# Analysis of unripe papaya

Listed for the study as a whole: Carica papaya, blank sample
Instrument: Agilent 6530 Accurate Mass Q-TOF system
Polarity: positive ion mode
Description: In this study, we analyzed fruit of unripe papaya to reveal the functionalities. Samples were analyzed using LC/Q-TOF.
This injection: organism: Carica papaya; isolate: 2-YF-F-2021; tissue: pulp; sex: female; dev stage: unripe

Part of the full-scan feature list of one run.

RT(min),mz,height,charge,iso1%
32.08,381.109,1.6e3,-,-
32.08,420.151,3.4e3,-,-
32.08,281.047,2.1e3,-,-
32.08,172.098,1.5e3,-,-
32.08,411.093,1.5e3,1,38
32.09,149.042,2.8e3,-,-
32.09,299.077,2.1e3,-,-
32.09,375.196,2.0e3,-,-
32.09,365.134,3.4e3,-,-
32.09,427.063,1.7e3,1,44
32.09,381.105,1.6e3,-,-
32.10,228.198,1.9e3,-,-
32.10,164.077,3.2e3,-,-
32.15,130.158,1.4e3,-,-
32.17,373.072,1.6e3,-,-
32.18,397.379,1.6e3,-,-
32.18,107.070,1.4e3,-,-
32.19,130.049,1.8e3,-,-
32.22,228.198,2.3e3,-,-
32.22,172.096,2.3e3,-,-
32.24,130.051,1.4e3,-,-
32.26,261.108,3.2e3,-,-
32.26,343.152,2.1e3,-,-
32.27,130.049,1.6e3,-,-
32.27,228.195,2.3e3,-,-
32.29,383.202,1.7e3,-,-
32.30,361.219,4.1e3,-,-
32.30,378.246,2.0e3,-,-
32.32,359.043,2.0e3,-,-
32.33,468.385,1.4e3,-,-
32.34,172.096,2.1e3,-,-
32.37,270.169,1.7e3,-,-
32.41,373.063,1.8e3,1,25
32.42,118.086,1.5e3,-,-
32.43,172.099,1.8e3,-,-
32.44,171.147,2.4e3,-,-
32.45,361.042,1.4e3,-,-
32.45,485.357,1.5e3,2,50
32.46,59.059,1.4e3,-,-
32.49,297.240,3.9e3,-,-
32.49,59.056,1.7e3,-,-
32.49,284.329,1.5e3,-,-
32.49,230.243,1.9e3,-,-
32.50,424.359,1.5e3,-,-
32.50,57.070,2.6e3,-,-
32.51,301.139,2.5e3,-,-
32.52,226.095,3.5e3,-,-
32.52,419.312,2.8e3,-,-
32.52,278.246,4.3e3,-,-
32.55,171.153,1.9e3,-,-
32.55,163.137,4.0e3,-,-
32.55,261.115,2.9e3,-,-
32.55,172.103,1.4e3,-,-
32.56,127.076,3.6e3,-,-
32.56,340.394,3.1e3,-,-
32.57,391.288,2.0e3,-,-
32.58,463.344,2.2e3,2,43
32.60,228.194,1.9e3,-,-
32.60,359.047,1.5e3,-,-
32.60,373.067,1.4e3,-,-
32.62,310.201,4.1e3,-,-
32.63,121.031,2.7e3,-,-
32.63,359.043,1.7e3,-,-
32.63,324.215,1.6e3,-,-
32.63,59.059,2.2e3,-,-
32.64,317.113,4.2e3,1,21
32.64,280.293,1.7e3,-,-
32.65,441.325,1.9e3,-,-
32.68,679.320,1.4e3,-,-
32.69,441.329,2.2e3,-,-
32.69,103.955,1.4e3,-,-
32.72,127.072,3.9e3,-,-
32.72,321.165,2.8e3,-,-
32.72,340.391,2.5e3,-,-
32.72,172.097,1.9e3,-,-
32.72,373.060,1.8e3,-,-
32.74,261.108,3.4e3,-,-
32.75,361.043,1.6e3,-,-
32.75,441.323,1.5e3,-,-
32.76,118.086,1.4e3,-,-
32.79,400.375,4.6e3,1,32
32.79,360.360,3.9e3,1,27
32.80,130.051,1.7e3,-,-
32.81,163.130,5.2e3,-,-
32.82,278.247,2.8e3,-,-
32.85,373.059,1.6e3,-,-
32.85,270.169,1.5e3,-,-
32.86,297.240,1.6e3,-,-
32.86,391.282,2.5e3,-,-
32.86,360.359,1.8e3,-,-
32.87,172.096,2.3e3,-,-
32.89,270.168,1.5e3,-,-
32.90,714.547,1.6e3,-,-
32.91,361.041,1.4e3,-,-
32.93,228.196,2.1e3,-,-
32.96,172.097,1.9e3,-,-
32.96,325.291,1.5e3,-,-
32.99,325.289,1.9e3,-,-
32.99,459.318,1.7e3,-,-
32.99,205.134,1.4e3,-,-
32.99,722.338,1.9e3,2,78
33.00,337.213,3.4e3,-,-
33.01,432.308,2.0e3,-,-
33.03,452.319,2.6e3,-,-
33.03,732.540,1.4e3,-,-
33.03,228.195,2.3e3,-,-
33.06,228.199,1.9e3,-,-
33.08,172.096,1.8e3,-,-
33.10,130.050,1.5e3,-,-
33.11,651.438,2.6e3,-,-
33.12,228.194,2.6e3,-,-
33.12,228.226,1.9e3,-,-
33.12,373.063,1.6e3,-,-
33.13,373.059,1.7e3,-,-
33.14,368.422,1.8e3,-,-
33.15,366.298,3.2e3,-,-
33.15,662.435,2.1e3,-,-
33.15,533.347,1.4e3,-,-
33.15,475.296,2.2e3,-,-
33.15,492.325,2.0e3,-,-
33.16,688.513,2.6e3,-,-
33.16,506.336,1.7e3,-,-
33.18,689.516,1.5e3,-,-
33.20,172.129,2.4e3,-,-
33.20,359.043,2.0e3,-,-
33.21,172.095,2.3e3,-,-
33.22,130.158,1.9e3,-,-
33.22,114.091,1.9e3,-,-
33.23,172.132,3.1e3,-,-
33.23,507.487,3.2e3,1,49
33.23,228.196,2.4e3,-,-
33.24,280.163,1.9e3,-,-
33.24,359.044,1.7e3,-,-
33.24,452.324,1.9e3,-,-
33.25,368.425,1.7e3,-,-
33.25,392.184,1.6e3,-,-
33.25,237.217,1.6e3,-,-
33.29,644.489,2.8e3,1,37
33.29,361.043,1.5e3,-,-
33.30,280.160,1.6e3,-,-
33.30,117.092,1.4e3,-,-
33.30,765.856,1.9e3,2,60
33.31,228.195,2.8e3,-,-
33.32,765.353,1.9e3,-,-
33.33,373.061,1.6e3,-,-
33.34,452.320,2.1e3,-,-
33.35,468.429,2.0e3,1,32
33.35,163.131,4.9e3,-,-
33.35,676.451,1.4e3,-,-
33.39,59.055,1.5e3,-,-
33.41,130.050,1.6e3,-,-
33.42,601.468,1.5e3,-,-
33.42,207.163,1.4e3,-,-
33.43,600.464,3.8e3,-,-
33.45,373.058,1.5e3,-,-
33.46,172.101,1.9e3,-,-
33.46,405.297,1.6e3,-,-
33.47,280.161,1.5e3,-,-
33.48,427.354,2.0e3,-,-
33.48,424.357,1.4e3,-,-
33.52,438.345,1.5e3,-,-
33.52,424.360,1.5e3,-,-
33.52,361.042,1.5e3,-,-
33.54,336.316,1.7e3,-,-
33.54,556.439,5.1e3,1,45
33.55,400.166,1.5e3,-,-
33.57,344.311,1.5e3,-,-
33.58,117.092,1.5e3,-,-
33.59,808.374,1.6e3,2,96
33.60,275.255,2.0e3,-,-
33.60,59.059,1.5e3,-,-
33.60,380.333,2.1e3,1,32
33.60,394.317,1.4e3,-,-
33.61,130.050,1.5e3,-,-
33.62,452.320,2.1e3,-,-
33.62,427.357,3.7e3,-,-
33.62,391.282,3.3e3,-,-
33.62,464.357,1.8e3,1,37
33.62,151.095,1.6e3,-,-
33.63,359.044,1.9e3,1,31
33.63,373.060,1.5e3,-,-
33.64,428.365,1.5e3,-,-
33.67,450.354,1.4e3,-,-
33.67,336.310,3.1e3,1,31
33.71,337.215,4.0e3,1,28
33.71,418.294,1.5e3,-,-
33.72,130.049,1.7e3,-,-
33.72,391.282,3.6e3,-,-
33.72,275.256,2.3e3,-,-
33.72,112.086,1.5e3,-,-
33.72,280.161,1.4e3,-,-
33.73,163.037,1.4e3,-,-
33.73,293.174,3.4e3,1,24
33.74,172.097,2.4e3,-,-
33.76,230.246,1.4e3,-,-
33.76,107.070,2.7e3,-,-
33.77,172.101,2.0e3,-,-
33.77,270.170,1.4e3,-,-
33.78,427.359,3.1e3,1,43
33.79,103.955,1.5e3,-,-
33.80,369.123,2.0e3,-,-
33.80,568.454,1.7e3,-,-
33.81,449.334,1.4e3,-,-
33.81,171.148,3.3e3,-,-
33.82,163.130,4.4e3,-,-
33.82,361.041,1.5e3,-,-
33.83,450.353,1.4e3,-,-
33.83,336.311,1.4e3,-,-
33.83,261.113,2.6e3,-,-
33.85,368.423,3.2e3,-,-
33.85,172.100,2.0e3,-,-
33.86,287.223,2.6e3,-,-
33.86,228.199,2.6e3,-,-
33.86,205.087,2.0e3,-,-
33.87,242.247,5.0e3,1,23
33.87,130.049,1.7e3,-,-
33.88,340.397,2.3e3,-,-
33.89,449.321,1.6e3,-,-
33.89,452.322,2.3e3,-,-
33.89,359.041,1.5e3,-,-
33.90,426.215,3.9e3,1,29
33.90,129.018,2.7e3,-,-
33.90,59.059,2.3e3,-,-
33.90,273.095,2.4e3,-,-
33.90,442.189,2.3e3,-,-
33.90,259.153,2.0e3,-,-
33.91,185.082,2.8e3,-,-
33.91,139.002,2.0e3,-,-
33.91,361.219,4.4e3,1,23
33.91,448.290,3.4e3,-,-
33.92,461.283,4.3e3,1,32
33.92,405.291,2.1e3,-,-
33.92,157.012,1.4e3,-,-
33.95,172.096,1.8e3,-,-
33.97,171.144,3.9e3,-,-
33.98,363.307,4.8e3,-,-
33.99,228.194,2.7e3,-,-
33.99,320.283,2.7e3,-,-
33.99,392.285,1.5e3,-,-
33.99,373.058,1.9e3,-,-
33.99,228.227,1.9e3,-,-
33.99,117.091,1.5e3,-,-
34.01,381.337,3.2e3,-,-
34.02,359.044,1.7e3,-,-
34.02,355.093,1.6e3,-,-
34.03,264.195,2.3e3,-,-
34.03,350.323,2.3e3,1,28
34.03,305.250,2.3e3,-,-
34.03,261.108,2.1e3,-,-
34.04,405.292,1.5e3,-,-
34.04,212.163,1.9e3,-,-
34.05,263.234,3.0e3,-,-
34.05,172.133,1.4e3,-,-
34.06,305.252,2.5e3,-,-
34.07,172.096,2.1e3,-,-
34.07,172.128,1.4e3,-,-
34.07,358.291,1.7e3,-,-
34.08,293.283,1.5e3,-,-
34.10,543.343,1.9e3,-,-
34.11,300.287,2.1e3,-,-
34.11,485.290,2.7e3,-,-
34.12,276.259,2.0e3,-,-
34.12,306.292,1.6e3,-,-
34.12,503.317,1.5e3,-,-
34.13,502.315,3.8e3,-,-
34.13,516.330,1.6e3,-,-
34.13,358.290,2.4e3,-,-
34.13,543.338,2.0e3,-,-
34.13,329.160,1.5e3,-,-
34.14,516.336,1.6e3,-,-
34.16,405.298,1.4e3,-,-
34.17,584.482,1.6e3,-,-
34.18,358.294,2.3e3,1,33
34.18,155.146,1.5e3,-,-
34.19,130.052,1.7e3,-,-
34.19,230.245,1.4e3,-,-
34.22,261.108,2.5e3,-,-
34.24,207.158,1.4e3,-,-
34.25,405.300,1.6e3,2,29
34.26,375.057,1.4e3,-,-
34.27,373.060,1.7e3,-,-
34.27,370.172,1.6e3,-,-
34.28,249.113,2.0e3,-,-
34.28,521.269,2.5e3,-,-
34.28,249.110,1.8e3,-,-
34.28,590.306,2.5e3,-,-
34.29,369.167,4.2e3,-,-
34.29,534.281,2.8e3,1,37
34.29,589.289,2.2e3,-,-
34.29,561.292,1.4e3,-,-
34.30,508.257,2.2e3,-,-
34.32,172.096,2.2e3,-,-
34.32,380.333,1.6e3,1,35
34.32,205.140,1.4e3,-,-
34.33,427.304,3.9e3,1,30
34.35,226.179,1.5e3,-,-
34.35,422.342,1.5e3,-,-
34.35,387.310,1.4e3,-,-
34.37,405.305,2.1e3,-,-
34.37,450.356,1.5e3,-,-
34.37,228.196,2.7e3,-,-
34.37,392.285,1.5e3,-,-
34.37,413.373,1.4e3,1,40
34.38,205.084,2.1e3,-,-
34.38,172.099,2.2e3,-,-
34.38,427.365,2.0e3,-,-
34.38,336.309,1.9e3,-,-
34.39,207.159,1.5e3,-,-
34.39,199.168,1.6e3,-,-
34.40,172.097,2.6e3,-,-
34.40,199.165,1.8e3,-,-
34.40,275.255,3.6e3,-,-
34.43,261.108,2.3e3,-,-
34.43,398.230,1.6e3,-,-
34.45,452.322,1.9e3,-,-
34.45,207.158,1.5e3,-,-
34.46,172.101,2.0e3,-,-
34.47,420.322,3.9e3,-,-
34.47,261.111,2.1e3,-,-
34.47,792.569,1.8e3,-,-
34.48,463.129,5.3e3,1,45
34.48,359.043,2.2e3,-,-
34.48,127.072,1.7e3,-,-
34.48,759.217,1.4e3,-,-
34.48,223.064,2.0e3,-,-
34.48,494.172,1.5e3,-,-
34.49,371.101,2.7e3,-,-
34.49,297.082,2.3e3,1,34
34.49,280.262,2.2e3,-,-
34.49,359.047,1.7e3,-,-
34.50,447.117,1.8e3,1,32
34.50,398.234,1.7e3,-,-
34.51,405.301,1.8e3,-,-
34.52,388.390,2.0e3,-,-
34.52,342.396,1.7e3,-,-
34.52,403.231,3.1e3,-,-
34.53,199.167,1.7e3,-,-
34.53,207.159,1.4e3,-,-
34.53,373.064,1.4e3,-,-
34.54,226.178,1.6e3,-,-
34.55,205.084,1.9e3,-,-
34.55,405.296,2.0e3,-,-
34.55,163.130,4.0e3,-,-
34.55,171.147,2.5e3,-,-
34.55,312.357,2.3e3,-,-
34.56,452.322,2.0e3,-,-
34.56,172.095,2.5e3,-,-
34.56,279.224,1.5e3,-,-
34.57,228.195,3.1e3,-,-
34.57,405.298,2.0e3,1,41
34.58,279.158,5.0e3,1,16
34.59,280.261,4.8e3,-,-
34.59,427.372,2.1e3,-,-
34.59,570.453,1.4e3,-,-
34.59,172.100,2.7e3,-,-
34.59,130.050,2.1e3,-,-
34.59,369.424,1.8e3,-,-
34.59,226.178,1.6e3,-,-
34.59,230.245,1.5e3,-,-
34.60,172.096,3.0e3,-,-
34.61,813.487,1.5e3,-,-
34.62,380.331,1.4e3,-,-
34.62,392.283,1.4e3,-,-
34.62,797.514,2.3e3,-,-
34.62,244.189,1.5e3,-,-
34.63,452.334,1.9e3,-,-
34.67,441.300,1.5e3,-,-
34.67,261.108,2.0e3,-,-
34.68,410.369,1.7e3,-,-
34.70,792.557,3.9e3,-,-
34.71,114.091,1.6e3,-,-
34.72,793.561,1.9e3,-,-
34.72,427.310,1.6e3,-,-
34.73,404.161,1.4e3,1,37
34.75,526.428,1.8e3,-,-
34.75,404.158,1.6e3,-,-
34.76,117.091,1.4e3,-,-
34.76,797.514,2.2e3,1,68
34.76,172.099,2.0e3,-,-
34.76,326.302,1.4e3,-,-
34.76,373.064,1.4e3,-,-
34.80,482.401,2.4e3,-,-
34.80,452.326,1.9e3,-,-
34.81,793.568,1.5e3,-,-
34.81,251.045,1.5e3,-,-
34.83,441.305,1.5e3,-,-
34.84,357.240,4.4e3,1,32
34.84,172.096,2.3e3,-,-
34.84,193.131,1.8e3,-,-
34.84,405.295,1.5e3,-,-
34.85,352.320,2.3e3,-,-
34.85,366.407,1.8e3,-,-
34.85,268.261,1.9e3,-,-
34.85,283.170,1.7e3,-,-
34.85,245.116,1.5e3,-,-
34.86,488.391,1.8e3,-,-
34.86,137.060,2.5e3,-,-
34.87,343.208,2.4e3,-,-
34.88,441.300,1.8e3,1,38
34.88,453.323,1.6e3,-,-
